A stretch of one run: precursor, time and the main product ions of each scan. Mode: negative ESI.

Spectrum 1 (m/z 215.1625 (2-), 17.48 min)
<pre>
125.8724 [100];
157.8627 [27];
182.8588 [23];
194.9880 [20];
166.9917 [10];
126.8805 [6];
128.9953 [5];
60.9506 [5];
153.1284 [4];
195.0061 [4];
159.0433 [4];
170.8697 [3]
</pre>

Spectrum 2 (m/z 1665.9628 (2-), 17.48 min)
<pre>
712.1176 [100];
328.7734 [60];
1101.5261 [54];
521.2774 [53];
219.6136 [52];
1633.2412 [48];
408.7693 [48];
1245.6633 [48];
233.9731 [47];
279.7313 [46];
289.0661 [45];
552.7894 [45];
602.9686 [43];
282.5048 [41];
148.6507 [41]
</pre>

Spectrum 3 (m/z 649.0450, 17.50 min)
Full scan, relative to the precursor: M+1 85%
<pre>
649.0464 [100];
435.0223 [20];
218.1452 [7];
629.0380 [2];
580.0511 [2];
387.0247 [2];
347.0127 [2];
367.0216 [2];
521.0147 [2];
501.0197 [2];
213.0150 [2];
405.8372 [1];
202.0962 [1];
578.3705 [1];
208.8313 [1];
405.0127 [1];
93.8962 [1]
</pre>

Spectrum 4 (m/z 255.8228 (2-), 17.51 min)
<pre>
219.8455 [100]
</pre>

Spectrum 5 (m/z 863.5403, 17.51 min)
<pre>
218.0925 [100];
218.1180 [49];
213.0159 [33];
837.1888 [32];
834.3892 [32];
200.9943 [31];
301.7025 [30];
93.0917 [28]
</pre>

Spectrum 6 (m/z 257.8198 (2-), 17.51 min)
<pre>
221.8424 [100];
219.8454 [47];
215.2446 [5];
257.8189 [3]
</pre>

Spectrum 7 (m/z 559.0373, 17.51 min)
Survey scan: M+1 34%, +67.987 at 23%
<pre>
559.0357 [100];
215.2358 [14];
215.2093 [8];
471.0292 [2];
539.0248 [2];
267.7724 [2];
553.6856 [2];
241.2759 [2];
144.9180 [1]
</pre>

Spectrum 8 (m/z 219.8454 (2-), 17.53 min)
<pre>
219.8455 [100];
160.8416 [18];
159.8938 [3];
129.8666 [2];
143.8981 [2];
202.8874 [2];
158.8854 [1];
184.8759 [1];
201.8345 [1];
187.8877 [1];
201.8792 [1];
161.8562 [1];
160.8916 [1]
</pre>

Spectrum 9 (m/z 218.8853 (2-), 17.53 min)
<pre>
160.8417 [100];
174.9901 [40];
199.0002 [31];
158.8937 [30];
178.9934 [27];
198.9822 [26];
201.8344 [18];
170.9879 [17];
129.8666 [17];
190.9927 [15];
142.8981 [13];
159.8930 [12];
157.8855 [11];
175.0376 [11];
186.8880 [10];
127.8695 [10];
132.9906 [9];
108.9896 [8];
179.0107 [8];
139.0122 [7];
142.9919 [7];
184.8784 [7]
</pre>

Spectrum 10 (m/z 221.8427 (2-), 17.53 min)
<pre>
221.8425 [100];
162.8386 [27];
176.8363 [3];
161.8940 [2];
203.8314 [2];
145.8982 [2];
218.0154 [2];
99.9247 [1];
121.0285 [1];
204.8832 [1];
186.8729 [1];
118.8988 [1];
160.8855 [1];
176.9042 [1];
184.8757 [1];
60.6257 [1];
177.0345 [1];
218.0418 [1];
162.8920 [1]
</pre>

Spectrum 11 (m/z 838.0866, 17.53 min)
<pre>
60.9416 [100];
838.0795 [83];
301.7098 [80];
412.3442 [49];
701.4826 [47];
78.9579 [44];
210.0855 [42];
152.9958 [39]
</pre>

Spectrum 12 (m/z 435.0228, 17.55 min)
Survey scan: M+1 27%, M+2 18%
<pre>
435.0233 [100];
347.0121 [3];
327.0078 [2];
415.0213 [2];
395.0081 [1];
307.0003 [1];
367.0180 [1]
</pre>

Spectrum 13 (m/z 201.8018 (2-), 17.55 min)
<pre>
164.8356 [100];
159.8933 [85];
201.8019 [80];
166.8327 [29];
219.8454 [6];
141.8675 [5];
158.8927 [4]
</pre>

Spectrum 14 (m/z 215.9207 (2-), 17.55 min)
<pre>
125.8724 [100];
157.8627 [28];
126.8806 [8];
156.8941 [7];
219.0695 [6];
170.8705 [4]
</pre>

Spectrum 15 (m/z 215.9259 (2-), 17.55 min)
<pre>
125.8725 [100];
157.8625 [31];
126.8807 [9];
156.8948 [4];
170.8709 [3];
60.9442 [3]
</pre>

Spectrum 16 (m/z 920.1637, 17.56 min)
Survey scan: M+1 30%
<pre>
702.3502 [100];
87.0995 [60];
122.9439 [53];
64.9490 [49]
</pre>

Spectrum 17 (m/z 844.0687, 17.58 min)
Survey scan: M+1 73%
<pre>
60.9448 [100];
702.1331 [59];
844.0714 [49];
115.9202 [40];
336.3704 [33];
211.9099 [32];
179.7791 [32];
60.9412 [30]
</pre>

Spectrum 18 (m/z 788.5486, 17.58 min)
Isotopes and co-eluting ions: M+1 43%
<pre>
215.9522 [100];
283.2636 [36];
281.2488 [22];
78.9584 [18];
152.9944 [15];
588.3821 [13];
723.2316 [10];
185.1862 [10];
707.2500 [10];
137.9073 [10];
609.5574 [10];
177.2082 [9]
</pre>

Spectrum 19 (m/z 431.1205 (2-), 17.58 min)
<pre>
231.0753 [100];
199.0373 [65];
173.0580 [39];
411.0007 [23];
390.9947 [19];
431.1224 [17];
60.9506 [15];
160.8410 [8];
207.3737 [7];
57.8388 [6];
98.5520 [5];
231.0118 [5];
94.0985 [5];
154.6411 [5];
72.5307 [4];
54.8255 [4];
54.4229 [4]
</pre>

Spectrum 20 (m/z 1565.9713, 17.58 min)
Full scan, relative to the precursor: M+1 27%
<pre>
215.7466 [100];
1447.5839 [11];
396.4612 [10];
149.2541 [10];
534.2534 [10];
473.6991 [9];
420.2171 [9];
692.0685 [9];
484.3164 [8]
</pre>

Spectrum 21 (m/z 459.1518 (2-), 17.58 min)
<pre>
245.0910 [100];
459.1537 [22];
215.7516 [22];
215.7255 [11];
60.7843 [6];
245.0628 [5];
195.8845 [3]
</pre>

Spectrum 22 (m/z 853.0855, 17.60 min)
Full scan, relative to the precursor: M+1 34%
<pre>
853.0872 [100];
60.9444 [30];
702.2335 [21];
213.0149 [16];
501.3488 [12];
308.3192 [12];
468.6843 [11];
63.0832 [10]
</pre>

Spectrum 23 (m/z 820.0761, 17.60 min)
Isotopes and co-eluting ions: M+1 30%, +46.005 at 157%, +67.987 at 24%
<pre>
215.0374 [100];
820.0754 [38];
215.0119 [18];
60.9479 [17];
451.1278 [9];
432.7691 [8]
</pre>

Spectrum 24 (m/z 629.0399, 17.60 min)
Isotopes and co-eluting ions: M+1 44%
<pre>
629.0395 [100];
301.7050 [3];
481.0074 [2];
569.0161 [2]
</pre>

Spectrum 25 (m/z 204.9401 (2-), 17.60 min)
<pre>
162.8929 [100];
125.8724 [37];
204.9403 [28];
160.8415 [11];
161.8495 [10];
157.8625 [10]
</pre>

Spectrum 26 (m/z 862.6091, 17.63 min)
<pre>
213.0146 [100];
230.8474 [61];
177.9412 [59];
122.0870 [57];
108.9609 [48]
</pre>

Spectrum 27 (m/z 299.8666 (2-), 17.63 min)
<pre>
263.8900 [100];
261.8929 [53];
221.8427 [51];
112.9848 [49];
262.8823 [29];
219.8460 [25];
248.8660 [22];
217.3696 [18];
187.9416 [15];
260.8851 [14];
68.9947 [13];
246.8693 [13];
60.6537 [6];
228.9032 [5];
242.9187 [5];
299.8687 [4];
175.9416 [4];
99.9249 [3];
210.8934 [3];
143.1082 [3]
</pre>

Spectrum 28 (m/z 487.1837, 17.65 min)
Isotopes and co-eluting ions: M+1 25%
<pre>
259.1070 [100];
73.0397 [69];
487.1834 [61];
60.9452 [9];
173.0578 [7];
85.0395 [6];
60.9422 [5];
101.0861 [4];
54.9060 [4]
</pre>

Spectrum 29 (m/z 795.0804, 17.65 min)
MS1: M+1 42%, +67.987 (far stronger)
<pre>
219.0741 [100];
795.0745 [90];
332.3211 [26];
220.1797 [24];
92.8861 [24];
501.8685 [24];
396.9933 [23];
324.9880 [23];
287.1387 [23]
</pre>

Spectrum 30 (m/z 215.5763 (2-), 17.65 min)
<pre>
125.8725 [100];
157.8627 [31];
182.8595 [10];
126.8804 [8];
194.9879 [7];
170.8706 [5];
166.9917 [4];
219.0935 [4]
</pre>

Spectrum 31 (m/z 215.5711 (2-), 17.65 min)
<pre>
125.8725 [100];
157.8625 [30];
182.8597 [11];
126.8804 [9];
194.9870 [7];
166.9920 [5];
170.8703 [5]
</pre>

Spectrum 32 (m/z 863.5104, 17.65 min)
<pre>
213.0142 [100];
60.9415 [74];
301.7061 [71];
702.3320 [69];
60.9383 [56];
344.6844 [44];
113.1514 [33]
</pre>

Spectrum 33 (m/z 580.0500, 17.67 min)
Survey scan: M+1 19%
<pre>
580.0503 [100];
367.0354 [9];
560.0467 [2];
491.0457 [2];
559.0376 [1];
60.9430 [1];
60.9459 [1];
340.6974 [1];
465.2336 [1];
74.0908 [1];
171.9850 [1]
</pre>

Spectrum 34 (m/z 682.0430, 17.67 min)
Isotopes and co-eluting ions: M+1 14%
<pre>
453.0334 [100];
682.0433 [52];
213.0142 [44];
143.0103 [20];
219.0859 [17];
650.0563 [8];
239.0113 [6];
229.0088 [6];
188.0551 [4]
</pre>

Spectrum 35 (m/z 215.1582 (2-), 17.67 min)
<pre>
125.8725 [100];
182.8595 [39];
157.8625 [26];
194.9873 [17];
166.9922 [9];
126.8801 [7];
219.0942 [7];
128.9953 [5];
122.8936 [4];
170.8705 [4];
195.0063 [3]
</pre>

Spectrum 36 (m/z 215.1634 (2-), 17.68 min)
<pre>
125.8725 [100];
182.8590 [40];
157.8625 [29];
194.9881 [15];
166.9926 [9];
126.8802 [6];
170.8708 [6];
159.0428 [4];
195.0063 [4];
60.9441 [4];
128.9948 [3]
</pre>

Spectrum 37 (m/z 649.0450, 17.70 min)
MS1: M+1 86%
<pre>
649.0463 [100];
435.0231 [20];
629.0350 [4];
347.0117 [3];
213.0144 [3];
580.0547 [2];
367.0211 [2];
60.9421 [2];
387.0250 [2];
501.0207 [1];
434.0253 [1];
327.0061 [1]
</pre>

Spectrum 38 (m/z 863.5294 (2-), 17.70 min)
<pre>
218.0920 [100];
218.1175 [70];
213.0153 [46];
60.6226 [43];
437.7066 [37];
142.5658 [35];
662.3549 [32];
594.8438 [32];
351.6220 [30];
70.7848 [30];
134.8884 [29];
116.5378 [28];
114.1751 [28];
103.7277 [27];
194.8866 [27];
189.6719 [27]
</pre>

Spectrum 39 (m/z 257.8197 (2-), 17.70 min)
<pre>
221.8424 [100];
219.8455 [46]
</pre>

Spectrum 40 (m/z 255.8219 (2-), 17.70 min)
<pre>
219.8455 [100]
</pre>

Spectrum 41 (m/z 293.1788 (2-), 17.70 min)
<pre>
293.1798 [100];
96.9592 [63];
217.4825 [13];
272.9969 [7];
252.9908 [6];
250.9429 [5];
60.6479 [4];
164.8349 [3];
244.9821 [3];
103.9194 [3];
224.9960 [2];
242.9868 [2];
204.1025 [2];
92.9943 [2];
246.7504 [2]
</pre>

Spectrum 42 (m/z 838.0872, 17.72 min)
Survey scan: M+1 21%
<pre>
218.9989 [100];
838.0875 [82];
283.2654 [29];
386.1500 [26];
665.3792 [25];
65.0211 [23];
85.9303 [21]
</pre>

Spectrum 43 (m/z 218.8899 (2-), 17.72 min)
<pre>
174.9897 [100];
160.8417 [96];
216.9966 [70];
158.8930 [63];
198.9813 [51];
178.9925 [42];
198.9997 [32];
129.8667 [31];
142.8976 [30];
157.8849 [30];
170.9872 [30];
201.8352 [29];
186.8878 [23];
132.9899 [22];
175.0377 [20];
159.8932 [19];
143.8981 [19];
190.9922 [18];
187.8891 [18];
128.8690 [17];
60.6752 [15];
201.8806 [14]
</pre>

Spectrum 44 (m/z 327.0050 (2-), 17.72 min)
<pre>
327.0057 [100];
307.0004 [22];
216.9947 [16];
286.9921 [11];
240.9895 [3];
199.8506 [3];
278.9872 [3];
99.9247 [3];
267.0077 [2];
301.6615 [2];
345.3247 [2];
122.8906 [2];
88.8488 [2];
60.6731 [2];
122.3715 [2];
101.5221 [2];
137.4354 [2];
55.7730 [2];
114.8768 [2];
116.3543 [1]
</pre>

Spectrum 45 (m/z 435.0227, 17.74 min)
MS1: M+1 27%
<pre>
435.0233 [100];
415.0227 [3];
327.0058 [2];
347.0126 [2];
395.0080 [1];
374.9910 [1];
306.9989 [1]
</pre>

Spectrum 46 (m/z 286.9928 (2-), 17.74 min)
<pre>
286.9926 [100];
266.9842 [25];
219.0729 [11];
247.0004 [5];
236.9967 [5];
216.9891 [5];
60.5896 [4];
226.9931 [3];
305.0018 [3];
126.1351 [3];
206.9851 [3];
60.5926 [3];
230.6784 [3];
169.6165 [2];
223.8424 [2];
150.4270 [2];
105.7116 [2];
222.7816 [2];
113.3088 [2];
62.6409 [2]
</pre>

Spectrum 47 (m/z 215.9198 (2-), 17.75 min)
<pre>
125.8725 [100];
157.8625 [31];
126.8808 [7];
170.8698 [5]
</pre>

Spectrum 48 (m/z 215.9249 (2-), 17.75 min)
<pre>
125.8725 [100];
157.8625 [32];
126.8805 [8];
156.8943 [4];
170.8709 [4];
219.0634 [3];
184.8591 [3]
</pre>

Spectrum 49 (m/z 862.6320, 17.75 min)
<pre>
60.9387 [100];
213.0143 [97];
701.4557 [95];
60.9416 [70];
823.8003 [64];
256.8882 [55];
64.9499 [49]
</pre>

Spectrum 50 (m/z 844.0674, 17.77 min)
<pre>
301.7088 [100];
60.9459 [96];
701.9638 [94];
60.9427 [73];
198.2087 [52];
97.0171 [44];
191.9437 [42];
83.0977 [42]
</pre>

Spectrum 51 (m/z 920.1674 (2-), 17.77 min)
<pre>
218.9975 [100];
218.9714 [45];
836.3050 [31];
74.0539 [29];
274.6772 [27];
523.0375 [26];
87.5540 [26];
163.5888 [25]
</pre>

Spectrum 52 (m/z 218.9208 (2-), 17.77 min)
<pre>
160.8414 [100];
174.9896 [52];
158.8937 [38];
198.9995 [36];
198.9825 [31];
159.8930 [30];
142.8980 [29];
129.8665 [27];
178.9921 [27];
170.9871 [25];
157.8848 [18];
201.8347 [18];
190.9923 [17];
143.8979 [14];
127.8694 [13];
175.0371 [12];
186.8870 [12];
161.8561 [10];
60.9506 [10];
215.8454 [10];
199.0173 [9];
202.8865 [9]
</pre>

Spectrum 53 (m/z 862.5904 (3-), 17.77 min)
<pre>
710.9409 [100];
301.7093 [59];
1467.0160 [32];
1038.2499 [31];
434.0224 [30]
</pre>

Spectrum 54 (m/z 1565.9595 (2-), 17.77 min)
<pre>
301.6562 [100];
711.0667 [67];
982.0520 [26];
1599.6884 [25];
363.1444 [24]
</pre>

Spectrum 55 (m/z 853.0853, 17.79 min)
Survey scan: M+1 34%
<pre>
215.0249 [100];
853.0841 [68];
215.0503 [17];
213.0150 [17];
60.9487 [15];
452.1425 [9];
245.7974 [9];
625.4678 [9];
60.9457 [8];
283.9655 [8];
119.9307 [8]
</pre>

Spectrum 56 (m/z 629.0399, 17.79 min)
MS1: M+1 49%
<pre>
629.0393 [100];
60.9461 [3];
609.0375 [2];
137.9083 [1];
190.2086 [1];
82.0294 [1]
</pre>

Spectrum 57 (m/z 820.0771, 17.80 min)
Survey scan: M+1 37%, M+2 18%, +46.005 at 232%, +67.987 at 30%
<pre>
215.9592 [100];
820.0735 [69];
548.3439 [11];
118.0643 [10]
</pre>

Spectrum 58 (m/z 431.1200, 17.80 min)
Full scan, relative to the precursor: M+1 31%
<pre>
231.0753 [100];
199.0375 [71];
173.0582 [50];
218.0276 [32];
431.1209 [23];
411.0043 [22];
390.9954 [18];
231.0092 [7];
231.9927 [6]
</pre>

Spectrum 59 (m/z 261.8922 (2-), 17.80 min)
<pre>
219.8454 [100];
160.8415 [59];
261.8928 [56];
246.8696 [43];
223.8392 [28];
242.9187 [22];
228.9024 [22];
210.8913 [11];
218.0283 [8];
99.9248 [8];
153.8680 [8];
225.7986 [7];
243.8095 [7];
220.8535 [6];
202.8875 [6];
184.8768 [5];
224.9084 [5];
225.8368 [4];
60.6237 [3];
218.0025 [3]
</pre>

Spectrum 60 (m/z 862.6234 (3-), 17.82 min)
<pre>
215.3054 [100];
215.3315 [20];
2420.1929 [11]
</pre>

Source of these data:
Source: Danio rerio
Acquired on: Thermo Q Exactive HF-X Orbitrap
Study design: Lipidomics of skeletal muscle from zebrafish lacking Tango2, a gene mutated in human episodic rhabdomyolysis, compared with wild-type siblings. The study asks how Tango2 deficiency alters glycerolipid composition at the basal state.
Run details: genotype: wild type; material: muscle; method: reversed phase C18, positive/negative switching, lipidomics; time: 4 weeks; chromatography: Reversed phase; ACQUITY UPLC BEH C18 (100 x 2.1mm,1.7um)
Title: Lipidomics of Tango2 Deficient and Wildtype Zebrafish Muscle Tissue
